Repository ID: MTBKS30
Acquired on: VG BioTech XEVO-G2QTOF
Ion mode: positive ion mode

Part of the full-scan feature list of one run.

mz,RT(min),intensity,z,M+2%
469.258,6.90,2.6e3,-,-
169.087,6.90,1.1e3,-,-
265.158,6.90,7.3e2,-,-
301.182,6.90,4.0e2,-,-
471.266,6.90,1.6e2,-,-
209.096,6.90,2.0e1,-,-
169.084,6.92,9.5e2,-,-
266.165,6.92,7.9e1,-,-
452.258,6.92,6.9e1,-,-
171.078,6.93,9.1e1,-,-
435.263,7.04,7.9e1,-,-
157.101,7.12,1.9e2,-,-
433.239,7.24,2.3e2,-,-
397.211,7.24,5.1e1,-,-
436.244,7.39,7.5e1,-,-
547.214,10.80,1.1e2,-,-
447.220,10.80,5.0e1,-,-
607.255,10.81,1.4e3,1,13
519.239,10.81,8.2e1,-,-
475.198,10.81,3.7e1,-,-
547.244,10.81,1.6e2,-,-
447.207,10.81,3.6e1,-,-
606.245,10.82,3.7e2,-,-
547.226,10.83,1.9e2,-,-
579.278,10.83,7.2e1,-,-
447.212,10.84,4.9e1,-,-
548.240,10.85,1.4e2,-,-
548.225,10.87,6.1e1,-,-
606.268,10.87,4.4e1,-,-
608.256,10.90,3.4e2,-,-
606.236,10.91,1.6e2,-,-
591.275,11.05,6.0e1,-,-
609.271,11.05,2.2e3,-,-
608.270,11.05,1.6e2,-,-
591.247,11.05,9.8e1,-,-
531.245,11.06,1.4e2,-,-
593.245,11.07,4.0e1,-,-
621.271,11.10,1.1e4,1,-
624.267,11.10,1.6e2,-,-
561.251,11.11,1.9e3,1,-
447.218,11.11,2.5e2,-,-
474.210,11.11,1.9e2,-,-
594.260,11.11,1.4e2,-,-
589.246,11.11,1.1e2,-,-
505.239,11.11,2.6e1,-,-
461.233,11.18,1.1e3,-,-
459.214,11.18,3.5e2,-,-
447.221,11.18,2.9e2,-,-
477.280,11.18,4.2e1,-,-
593.276,11.19,3.3e4,1,9
533.254,11.19,4.1e3,1,-
460.223,11.19,8.9e2,-,-
462.247,11.19,2.7e2,-,-
474.233,11.19,1.2e2,-,-
506.237,11.19,6.0e1,-,-
446.199,11.20,9.5e1,-,-
473.223,11.20,4.8e1,-,-
487.222,11.20,4.4e1,-,-
532.255,11.20,4.1e1,-,-
478.245,11.21,7.1e1,-,-
460.221,11.39,2.2e2,-,-
459.223,11.39,1.6e2,-,-
462.222,11.39,7.4e1,-,-
607.293,11.41,2.0e4,1,10
547.270,11.41,3.7e3,1,-
473.237,11.41,2.8e2,-,-
433.238,11.41,1.4e2,-,-
519.237,11.41,1.2e2,-,-
487.259,11.41,8.7e1,-,-
579.302,11.41,6.5e1,-,-
461.234,11.42,4.4e2,-,-
474.240,11.42,1.5e2,-,-
609.292,11.49,1.6e2,-,-
224.162,11.55,2.6e2,-,-
224.165,11.76,2.8e2,-,-
124.113,11.81,1.0e2,-,-
338.340,11.90,5.2e2,1,-
224.165,12.12,2.1e2,-,-
224.163,12.28,2.8e2,-,-
124.111,12.41,9.6e1,-,-
124.108,12.49,9.1e1,-,-
124.112,12.57,1.1e2,-,-
97.968,12.69,7.1e1,-,-
97.968,13.20,5.6e1,-,-
141.957,13.27,9.9e1,-,-
97.968,13.32,5.2e1,-,-
141.959,13.44,2.3e1,-,-
97.967,13.87,5.8e1,-,-
97.969,14.03,5.9e1,-,-
